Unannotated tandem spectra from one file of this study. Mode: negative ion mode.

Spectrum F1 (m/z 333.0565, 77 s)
mz,norm. int.
286.978,17.8
260.998,6.7
242.988,6.8
217.008,6.3
216.884,19.8
197.081,100.0
153.091,20.0

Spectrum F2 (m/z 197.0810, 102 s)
mz,norm. int.
172.874,7.7
162.837,9.1
160.841,10.8
152.893,9.8
146.183,7.6
135.080,67.0
125.095,49.9
103.918,8.9
81.033,100.0
78.934,8.5
77.928,7.3
61.987,45.3

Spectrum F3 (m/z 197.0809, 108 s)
mz,norm. int.
162.839,18.3
153.090,19.4
135.080,80.3
125.096,22.4
118.149,13.9
81.033,100.0
61.987,71.1

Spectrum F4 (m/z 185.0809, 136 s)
mz,norm. int.
173.368,82.8
130.161,71.6
116.296,78.4
87.772,84.0
76.506,100.0
67.002,77.9
65.884,85.7
51.425,76.0

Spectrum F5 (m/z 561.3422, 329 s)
mz,norm. int.
97.064,4.2
83.049,2.8
71.049,3.4
67.017,2.7
59.012,100.0
57.033,20.5

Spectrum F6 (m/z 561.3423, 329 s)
mz,norm. int.
561.342,15.6
519.333,6.9
501.321,17.7
475.345,2.6
457.330,3.6
443.280,5.3
385.238,8.8
359.222,3.4
315.235,2.1
143.071,2.8
97.065,2.6
59.013,100.0
57.033,49.5

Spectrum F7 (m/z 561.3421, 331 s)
mz,norm. int.
561.343,14.7
519.331,6.8
501.321,18.2
475.345,2.3
457.333,4.7
443.278,5.4
385.238,8.9
359.223,2.8
315.233,2.5
143.070,3.9
97.064,2.2
59.013,100.0
57.033,47.4

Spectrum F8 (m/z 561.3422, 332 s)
mz,norm. int.
561.343,16.4
539.421,2.3
519.330,7.5
501.319,17.6
443.278,2.4
385.239,9.9
359.220,2.4
315.233,2.1
215.127,7.5
215.099,7.8
143.070,2.1
59.012,100.0
57.033,49.4

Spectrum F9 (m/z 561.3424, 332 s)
mz,norm. int.
501.320,3.6
457.331,2.1
443.281,2.1
417.299,3.3
315.232,3.4
261.185,2.1
143.070,3.0
59.013,100.0
57.033,33.1

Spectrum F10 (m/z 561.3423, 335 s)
mz,norm. int.
501.321,9.8
457.334,2.6
297.809,2.6
246.795,2.0
71.049,2.2
59.012,100.0
57.033,14.6

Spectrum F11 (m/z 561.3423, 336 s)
mz,norm. int.
522.319,6.4
432.689,6.7
171.195,6.9
162.902,5.6
97.049,5.8
59.012,100.0
57.033,6.8

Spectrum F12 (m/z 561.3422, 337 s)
mz,norm. int.
501.783,8.0
501.322,31.6
215.120,64.4
215.092,16.4
59.013,100.0
57.033,44.7
